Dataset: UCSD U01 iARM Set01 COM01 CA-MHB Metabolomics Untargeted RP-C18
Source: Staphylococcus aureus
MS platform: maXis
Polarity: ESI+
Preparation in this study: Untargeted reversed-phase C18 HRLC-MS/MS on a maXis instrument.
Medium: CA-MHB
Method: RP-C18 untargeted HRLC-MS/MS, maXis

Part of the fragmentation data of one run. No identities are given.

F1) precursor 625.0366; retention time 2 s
mz = [475.9932,477.9899,540.0062,558.0168,622.0290,623.0319]
rel_int = [2,4,10,4,100,20]

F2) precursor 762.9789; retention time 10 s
mz = [519.9963,540.0040,602.0206,677.9667,695.9724,696.9725,721.9589,737.9681,739.9656,740.9660]
rel_int = [8,20,37,49,100,11,29,8,95,27]

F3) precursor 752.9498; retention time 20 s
mz = [158.9683,191.0801,216.9270,219.0847,226.9552,242.9273,352.8998,362.9307,410.8589,420.8892]
rel_int = [22,13,45,17,100,11,20,13,21,13]

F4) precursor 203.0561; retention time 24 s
mz = [102.0958,115.0587,118.0699,130.0696,132.0855,142.0697,143.0762,144.0848,146.0644,159.0960]
rel_int = [16,22,98,21,33,23,45,32,100,23]

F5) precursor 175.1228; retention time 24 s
mz = [70.0715,71.0560,71.0748,72.0874,116.0754,130.0700,130.1011,131.0982,158.0963,175.1219]
rel_int = [100,3,5,3,16,4,20,2,5,9]

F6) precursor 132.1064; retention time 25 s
mz = [69.0761,73.0377,73.0730,77.0442,84.0506,86.1019,87.1057,103.0592,105.0479]
rel_int = [10,2,3,3,22,100,7,4,5]

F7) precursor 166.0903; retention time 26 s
mz = [77.0445,79.0603,91.0594,93.0754,95.0547,103.0592,104.0626,105.0496,120.0854,121.0886]
rel_int = [3,4,7,6,4,72,5,10,100,8]

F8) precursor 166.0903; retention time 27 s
mz = [77.0444,79.0599,91.0593,93.0744,95.0546,103.0593,104.0625,105.0494,120.0854,121.0887]
rel_int = [4,5,8,7,6,76,7,10,100,9]

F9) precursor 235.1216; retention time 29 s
mz = [82.0572,83.0651,110.0760,121.0434,154.0786,162.1070,166.0648,207.1283,217.1100,235.1223]
rel_int = [7,8,100,8,5,12,4,7,11,58]

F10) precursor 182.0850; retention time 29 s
mz = [91.0598,92.0638,95.0543,105.0490,107.0544,110.0748,119.0539,123.0473,136.0799,147.0485]
rel_int = [100,9,59,12,10,18,62,47,81,9]

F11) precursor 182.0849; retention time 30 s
mz = [91.0597,92.0641,95.0544,105.0492,107.0538,110.0766,119.0536,123.0486,136.0803,137.0824]
rel_int = [100,8,43,16,21,27,59,45,52,11]

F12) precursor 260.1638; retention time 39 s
mz = [84.0492,84.0873,86.1020,87.1033,107.0533,110.0765,130.0551,132.1060,133.1077,147.0793]
rel_int = [13,7,100,6,5,7,27,74,10,9]

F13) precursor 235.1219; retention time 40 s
mz = [81.0504,82.0582,83.0661,110.0762,111.0794,154.0783,162.1065,207.1280,217.1111,235.1225]
rel_int = [5,8,8,100,8,6,13,10,7,58]

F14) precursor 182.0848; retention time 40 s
mz = [91.0597,95.0540,97.9742,105.0496,107.0534,118.0701,119.0536,123.0482,136.0798,147.0490]
rel_int = [100,51,9,13,18,8,78,58,93,12]

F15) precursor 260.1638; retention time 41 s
mz = [70.0724,84.0512,84.0866,86.1021,110.0746,130.0545,132.1064,133.1086,147.0823]
rel_int = [5,20,14,100,10,52,90,7,14]

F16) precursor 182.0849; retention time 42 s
mz = [91.0594,95.0543,105.0501,107.0537,118.0702,119.0536,123.0491,136.0800,137.0830,147.0489]
rel_int = [100,48,16,20,11,60,46,78,9,7]

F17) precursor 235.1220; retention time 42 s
mz = [82.0587,83.0656,110.0763,111.0779,137.0749,154.0775,162.1067,207.1278,217.1123,235.1225]
rel_int = [7,9,100,5,5,7,13,11,13,62]

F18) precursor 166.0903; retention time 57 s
mz = [77.0443,79.0600,91.0594,93.0751,95.0544,103.0591,104.0624,105.0496,120.0853,121.0887]
rel_int = [4,4,7,6,5,72,6,11,100,9]

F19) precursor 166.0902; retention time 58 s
mz = [77.0446,79.0602,91.0593,93.0752,95.0539,103.0591,104.0628,105.0496,120.0853,121.0885]
rel_int = [4,5,7,6,4,71,6,10,100,9]

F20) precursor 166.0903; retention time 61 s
mz = [77.0444,79.0597,91.0596,93.0750,95.0544,103.0591,104.0626,105.0495,120.0853,121.0885]
rel_int = [4,5,8,6,5,75,6,11,100,9]

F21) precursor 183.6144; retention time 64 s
mz = [83.0664,91.0594,93.0495,95.0529,97.9751,110.0759,113.9678,119.0539,123.0469,136.0811]
rel_int = [21,38,18,11,14,100,12,16,12,22]

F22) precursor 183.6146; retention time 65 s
mz = [83.0670,91.0595,93.0511,95.0531,97.9730,110.0761,113.9686,119.0541,123.0482,136.0788]
rel_int = [13,17,8,10,7,100,7,14,9,13]

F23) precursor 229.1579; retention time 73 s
mz = [69.0745,70.0713,72.0849,84.0499,85.0430,86.1017,116.0759,141.1063,181.1004,229.1541]
rel_int = [5,100,4,13,4,27,6,10,11,5]

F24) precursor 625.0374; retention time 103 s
mz = [475.9943,477.9900,540.0057,558.0162,622.0291,623.0319]
rel_int = [2,4,10,4,100,20]

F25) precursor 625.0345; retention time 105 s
mz = [393.9721,475.9937,477.9896,540.0064,558.0170,622.0289,623.0319]
rel_int = [2,2,4,11,4,100,20]

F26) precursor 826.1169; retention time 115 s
mz = [188.0733,189.0774,203.0575,205.1024,622.0297,623.0314,644.0157]
rel_int = [29,5,5,20,100,20,4]

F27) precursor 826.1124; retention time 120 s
mz = [188.0746,189.0775,205.1009,622.0299,623.0364,644.0234]
rel_int = [36,3,16,100,15,3]

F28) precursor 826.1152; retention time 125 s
mz = [188.0735,189.0786,205.1011,622.0272,623.0323,644.0092]
rel_int = [28,3,14,100,14,8]

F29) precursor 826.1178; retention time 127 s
mz = [188.0745,189.0781,203.0598,205.0993,206.1025,621.9434,622.0285,623.0301,624.0316,644.0074]
rel_int = [31,4,3,15,4,3,100,14,3,5]

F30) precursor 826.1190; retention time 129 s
mz = [188.0752,203.0544,205.1014,622.0289,623.0332]
rel_int = [29,4,22,100,13]

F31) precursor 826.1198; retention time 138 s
mz = [188.0745,189.0761,205.0993,206.1024,622.0287,623.0328]
rel_int = [28,4,18,3,100,13]

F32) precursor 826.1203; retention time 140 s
mz = [188.0744,189.0785,205.1006,622.0299,623.0342,624.0375]
rel_int = [28,3,18,100,14,3]

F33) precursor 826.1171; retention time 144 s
mz = [188.0743,189.0778,205.1004,622.0295,623.0328]
rel_int = [27,4,16,100,15]

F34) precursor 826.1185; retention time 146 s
mz = [188.0743,189.0780,205.1010,206.1039,622.0293,623.0339]
rel_int = [30,4,18,2,100,15]

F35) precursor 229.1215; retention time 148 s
mz = [70.0704,72.0873,84.0502,84.0869,86.1024,116.0755,117.0797,118.0918,138.0961,183.1175]
rel_int = [29,33,100,6,25,65,7,11,14,20]

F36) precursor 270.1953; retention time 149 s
mz = [86.1017,98.0644,138.1308,141.1064,166.1265,183.1524,184.1550,211.1468,212.1533,270.1942]
rel_int = [10,24,10,9,14,67,8,100,11,21]

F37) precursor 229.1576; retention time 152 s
mz = [69.0733,70.0705,72.0867,86.1012,110.0747,116.0748,125.0750,141.1060,181.1017]
rel_int = [5,33,41,57,7,100,13,7,12]

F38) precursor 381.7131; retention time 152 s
mz = [91.0594,119.0537,129.1064,136.0798,137.0851,147.0464,181.1018,215.1429,239.1519,240.1362]
rel_int = [6,19,29,100,13,9,8,18,8,10]

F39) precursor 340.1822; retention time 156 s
mz = [70.0715,110.0759,130.0541,147.0806,155.0969,249.1005,266.1273,288.1121,305.1381,323.1485]
rel_int = [22,100,15,17,47,21,41,22,31,32]

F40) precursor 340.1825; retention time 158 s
mz = [70.0720,86.1028,110.0760,147.0796,155.0962,249.1016,266.1272,288.1111,305.1396,323.1494]
rel_int = [23,15,100,21,50,28,39,26,29,33]

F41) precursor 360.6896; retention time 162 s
mz = [70.0714,84.0500,84.0873,86.1020,110.0760,116.0753,129.1067,176.1231,226.1194,333.0550]
rel_int = [20,25,26,18,100,37,91,23,17,16]

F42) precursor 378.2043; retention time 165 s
mz = [70.0711,110.0754,116.0753,136.0800,137.0834,221.1070,235.1471,236.1527,271.0758,315.0652]
rel_int = [4,4,21,100,10,5,19,4,4,3]

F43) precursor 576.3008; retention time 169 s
mz = [110.0762,155.0967,217.1221,235.1221,266.1274,314.1739,315.1698,363.1802,419.7201,428.2149]
rel_int = [16,16,60,25,33,100,16,35,14,17]

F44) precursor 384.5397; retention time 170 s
mz = [70.0714,101.0760,110.0760,155.0953,183.1534,215.1425,235.1221,259.1390,266.1275,363.1810]
rel_int = [41,25,100,58,21,27,21,33,63,29]

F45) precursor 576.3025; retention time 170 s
mz = [110.0758,155.0968,217.1222,235.1230,266.1273,314.1735,315.1679,363.1798,419.7208,428.2146]
rel_int = [19,16,66,29,30,100,15,32,13,14]

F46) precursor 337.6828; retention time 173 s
mz = [70.0711,72.0877,130.0543,136.0798,143.1220,147.0806,171.1169,227.1053,233.1312,244.1323]
rel_int = [45,27,45,49,81,73,13,23,52,100]

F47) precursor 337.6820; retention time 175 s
mz = [70.0716,72.0871,130.0542,136.0797,143.1221,147.0806,227.1054,233.1312,244.1326,261.1259]
rel_int = [60,34,61,48,95,84,29,56,100,15]

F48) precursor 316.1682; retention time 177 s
mz = [70.0716,112.0910,130.0545,183.1274,200.1542,213.0897,227.1168,255.1121,272.1380,273.1409]
rel_int = [22,15,8,19,27,16,10,11,100,15]

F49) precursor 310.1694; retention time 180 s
mz = [70.0718,84.0861,104.0571,120.0859,129.1066,130.0908,147.1169,217.1371,244.1687,300.1728]
rel_int = [58,22,30,40,35,52,54,43,100,21]

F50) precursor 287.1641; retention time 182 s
mz = [70.0719,110.0761,112.0915,116.0751,120.0850,127.0907,155.0859,169.1122,186.1384,214.1338]
rel_int = [79,55,38,77,33,33,25,49,68,100]

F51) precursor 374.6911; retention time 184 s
mz = [70.0710,129.1066,130.0906,147.1169,167.0854,185.0960,217.1372,233.0981,244.1687,245.1720]
rel_int = [20,18,16,43,93,47,34,22,100,14]

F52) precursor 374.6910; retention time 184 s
mz = [70.0716,104.0578,129.1065,130.0905,147.1171,167.0855,185.0959,217.1370,233.0986,244.1688]
rel_int = [25,14,16,18,40,96,43,34,21,100]

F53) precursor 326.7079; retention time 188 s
mz = [70.0714,72.0870,86.1022,130.0542,147.0806,169.1374,185.1688,213.1630,227.1060,244.1322]
rel_int = [78,36,46,58,92,75,64,31,32,100]

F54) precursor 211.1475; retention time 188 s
mz = [70.0715,86.1020,98.0650,114.0959,138.1317,153.0704,154.0776,155.1588,183.1529,211.1479]
rel_int = [35,25,38,25,46,14,100,19,38,70]

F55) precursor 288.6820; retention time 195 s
mz = [70.0716,86.1018,110.0760,111.0795,116.0752,178.1376,179.1408,223.1584,224.1618,251.1536]
rel_int = [15,6,100,6,22,44,5,45,6,18]

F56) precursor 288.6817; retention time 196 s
mz = [70.0714,86.1016,110.0759,111.0788,116.0756,138.0702,178.1380,223.1587,224.1617,251.1537]
rel_int = [14,5,100,5,22,6,40,40,5,16]

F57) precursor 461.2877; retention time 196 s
mz = [70.0719,110.0759,169.1369,197.1317,223.1592,229.1586,263.1414,264.1451,360.1940,361.1958]
rel_int = [35,20,38,28,25,54,100,18,79,20]

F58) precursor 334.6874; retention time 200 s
mz = [70.0719,86.1024,110.0757,156.1062,167.0860,184.1110,201.1263,212.1053,229.1580,309.1472]
rel_int = [66,66,42,54,64,35,100,37,44,29]

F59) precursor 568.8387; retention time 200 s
mz = [70.0713,129.1066,133.0652,213.0904,226.1219,230.1166,231.1194,339.2049,468.2464,469.2507]
rel_int = [11,9,7,14,32,100,10,17,27,7]

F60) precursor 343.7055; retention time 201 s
mz = [70.0715,112.0916,127.0911,155.0863,169.1122,186.1386,197.1070,214.1330,229.1576,311.1844]
rel_int = [63,30,16,21,46,35,26,100,31,15]

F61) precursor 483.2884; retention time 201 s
mz = [70.0710,86.1019,183.1538,211.1469,215.1429,216.1463,308.1964,312.1918,391.2368,409.2432]
rel_int = [21,13,23,22,100,14,15,9,10,8]

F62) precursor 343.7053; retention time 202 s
mz = [70.0714,112.0915,127.0909,155.0856,157.1128,169.1125,186.1385,197.1066,214.1332,229.1581]
rel_int = [54,31,17,27,16,48,36,31,100,33]

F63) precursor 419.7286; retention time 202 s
mz = [70.0718,155.0859,183.1528,213.0903,217.1373,230.1169,245.1319,252.1378,337.2264,399.2046]
rel_int = [55,100,49,32,60,90,32,26,46,24]

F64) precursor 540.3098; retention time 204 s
mz = [70.0713,86.1021,155.1221,183.1530,200.1432,211.1478,215.1423,308.1993,409.2463,537.3046]
rel_int = [13,14,19,12,75,12,100,18,14,13]

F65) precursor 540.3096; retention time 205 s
mz = [70.0714,86.1017,155.1219,183.1171,183.1528,200.1426,211.1475,215.1424,308.1996,537.3042]
rel_int = [15,13,18,14,12,69,13,100,15,16]

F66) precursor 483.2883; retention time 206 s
mz = [70.0711,86.1021,169.1372,183.1530,211.1480,215.1426,216.1457,308.1987,391.2373,409.2471]
rel_int = [20,12,8,28,25,100,11,19,11,14]

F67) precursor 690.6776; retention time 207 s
mz = [120.0854,226.1221,269.1097,323.1717,331.1639,380.1731,397.1665,428.2146,429.2151,485.2400]
rel_int = [35,26,25,25,46,26,22,100,32,24]

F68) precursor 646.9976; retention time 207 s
mz = [120.0853,226.1210,266.1264,278.1528,323.1750,331.1653,363.1804,419.7233,428.2171,429.2168]
rel_int = [43,34,37,33,30,53,35,36,100,30]

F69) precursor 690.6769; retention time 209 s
mz = [120.0863,183.1533,226.1217,269.1098,278.1522,323.1741,331.1635,397.1679,428.2158,429.2201]
rel_int = [25,25,25,29,26,22,47,24,100,28]

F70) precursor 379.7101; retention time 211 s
mz = [70.0712,72.0872,120.0856,143.1227,171.1152,199.1113,217.1372,227.1074,245.1321,268.1677]
rel_int = [49,32,34,31,26,38,100,33,56,26]

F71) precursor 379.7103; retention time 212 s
mz = [70.0713,72.0870,120.0857,143.1218,171.1162,199.1110,217.1371,227.1062,245.1312,268.1683]
rel_int = [62,32,32,35,23,34,100,27,46,24]

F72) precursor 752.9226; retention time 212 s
mz = [215.1422,217.1382,226.1215,227.1062,340.1638,344.1831,453.2458,588.3041,638.3502,653.3617]
rel_int = [100,15,20,17,35,55,30,18,23,28]

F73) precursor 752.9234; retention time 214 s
mz = [215.1420,216.1447,226.1222,229.1587,316.1906,340.1637,344.1846,453.2469,638.3506,653.3632]
rel_int = [100,13,21,13,13,32,23,33,23,29]

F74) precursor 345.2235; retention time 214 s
mz = [70.0709,110.0759,116.0758,166.0654,178.1378,223.1587,229.1581,234.1273,251.1526,252.1549]
rel_int = [22,100,10,16,31,73,14,9,59,11]

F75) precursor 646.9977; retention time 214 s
mz = [120.0853,217.1377,229.1583,266.1295,331.1630,344.1837,363.1794,395.2294,428.2160,616.8331]
rel_int = [51,37,100,33,62,30,37,30,98,29]

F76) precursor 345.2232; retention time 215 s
mz = [70.0715,110.0761,116.0759,138.0719,166.0656,178.1376,223.1581,229.1586,251.1531,252.1549]
rel_int = [23,100,12,9,12,43,78,12,53,10]

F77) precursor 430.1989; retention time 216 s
mz = [287.1605,310.1623,310.6641,316.1416,330.1419,380.6643,381.1689,407.1983,423.1892,430.1985]
rel_int = [21,41,19,20,21,100,51,19,26,40]

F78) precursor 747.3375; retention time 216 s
mz = [213.1284,215.1418,217.1371,229.1575,244.1299,244.1690,245.1704,263.1419,357.1113,747.3384]
rel_int = [30,17,13,22,15,100,14,16,30,94]

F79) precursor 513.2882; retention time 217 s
mz = [70.0714,120.0856,171.1533,195.1165,217.1368,245.1177,342.1830,427.2717,455.2668,472.2927]
rel_int = [16,23,35,13,24,100,36,16,33,15]

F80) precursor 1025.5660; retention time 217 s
mz = [455.2658,583.3247,584.3272,653.4036,781.4609,782.4642,827.4298,828.4333,829.4360,1025.5663]
rel_int = [10,30,11,8,41,19,100,47,12,75]

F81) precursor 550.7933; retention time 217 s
mz = [70.0714,136.0801,155.0859,183.1534,213.0903,217.1372,230.1169,235.1466,337.2259,365.2196]
rel_int = [16,32,27,21,17,19,100,17,37,23]

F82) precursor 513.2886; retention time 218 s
mz = [70.0714,120.0853,171.1532,195.1161,217.1371,245.1180,342.1837,427.2726,455.2668,472.2932]
rel_int = [21,26,37,15,27,100,41,18,35,16]

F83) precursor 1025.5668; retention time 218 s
mz = [342.1829,455.2662,583.3243,584.3275,781.4609,782.4631,827.4298,828.4338,829.4357,1025.5668]
rel_int = [9,12,36,12,40,19,100,48,12,64]

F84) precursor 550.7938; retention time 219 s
mz = [70.0710,136.0801,155.0853,183.1531,217.1364,230.1168,235.1471,245.1315,337.2253,365.2204]
rel_int = [18,33,28,21,23,100,16,16,33,22]

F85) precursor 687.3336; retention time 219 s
mz = [70.0707,167.0851,212.1057,217.0854,229.1575,230.1613,288.1208,428.2171,440.2497,534.2174]
rel_int = [13,12,21,31,100,16,13,11,14,18]

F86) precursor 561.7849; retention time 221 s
mz = [70.0714,136.0797,217.1378,229.1575,235.1481,245.1290,263.1433,264.1462,360.1969,361.1991]
rel_int = [24,100,52,12,47,27,47,15,29,24]

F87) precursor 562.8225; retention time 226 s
mz = [120.0854,171.1531,199.1113,217.1369,227.1060,245.1295,342.1837,344.1843,455.2665,472.2928]
rel_int = [47,100,74,47,79,68,86,87,100,54]

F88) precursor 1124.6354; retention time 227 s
mz = [455.2668,472.2420,583.3243,584.3273,781.4614,782.4651,926.4987,927.5021,928.5049,1124.6360]
rel_int = [12,11,38,13,52,23,100,51,15,89]

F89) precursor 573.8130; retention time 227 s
mz = [70.0706,72.0880,171.1527,199.1474,217.1365,426.2211,426.7238,474.7459,475.2467,475.7475]
rel_int = [17,17,59,22,13,33,13,100,53,18]

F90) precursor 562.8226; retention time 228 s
mz = [70.0717,120.0855,171.1531,199.1112,227.1059,245.1301,342.1828,344.1842,455.2669,472.2924]
rel_int = [45,47,100,59,64,65,87,74,90,53]

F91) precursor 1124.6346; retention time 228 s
mz = [455.2657,472.2406,583.3244,584.3282,781.4604,782.4641,926.4996,927.5021,928.5046,1124.6366]
rel_int = [11,11,44,13,51,24,100,50,16,82]

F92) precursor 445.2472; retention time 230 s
mz = [70.0717,136.0800,155.0852,217.1365,229.1568,235.1477,245.1295,286.1797,383.2301,399.2027]
rel_int = [20,100,26,43,53,25,18,16,17,15]

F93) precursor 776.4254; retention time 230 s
mz = [197.1323,230.1158,245.1166,246.1210,296.1976,331.1632,464.2169,583.3251,584.3274,725.4218]
rel_int = [10,18,100,14,16,12,11,21,10,20]

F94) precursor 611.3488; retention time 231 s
mz = [70.0715,169.1388,197.1316,245.1161,246.1198,296.1992,342.1826,455.2674,492.3220,583.3264]
rel_int = [12,14,31,100,16,24,21,17,10,17]

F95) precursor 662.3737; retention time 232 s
mz = [70.0707,86.1025,101.0755,245.1167,246.1203,298.1783,397.2469,455.2654,496.3127,583.3251]
rel_int = [11,14,8,100,17,22,28,17,25,13]

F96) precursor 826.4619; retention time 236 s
mz = [227.1065,230.1169,296.1993,331.1660,344.1830,345.1864,455.2666,583.3207,584.3314,725.4216]
rel_int = [27,26,22,24,100,20,23,33,17,29]

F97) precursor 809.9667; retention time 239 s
mz = [228.1378,229.1587,244.1325,263.1411,264.1463,360.1941,361.1966,638.3459]
rel_int = [6,7,9,27,6,100,18,7]

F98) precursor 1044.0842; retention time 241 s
mz = [245.1166,246.1195,342.1815,355.1637,373.1763,455.2670,583.3234,584.3310,827.4282,828.4299]
rel_int = [100,9,6,7,8,9,29,11,33,17]

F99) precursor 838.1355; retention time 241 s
mz = [226.1220,245.1160,246.1168,340.1631,342.1827,453.2470,455.2666,583.3253,653.3638,827.4304]
rel_int = [17,100,14,15,14,22,16,50,21,18]

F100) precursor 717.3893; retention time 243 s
mz = [169.1362,245.1169,246.1220,342.1858,381.2152,409.2109,455.2633,508.2806,583.3294,584.3291]
rel_int = [23,100,18,16,30,60,18,37,45,15]
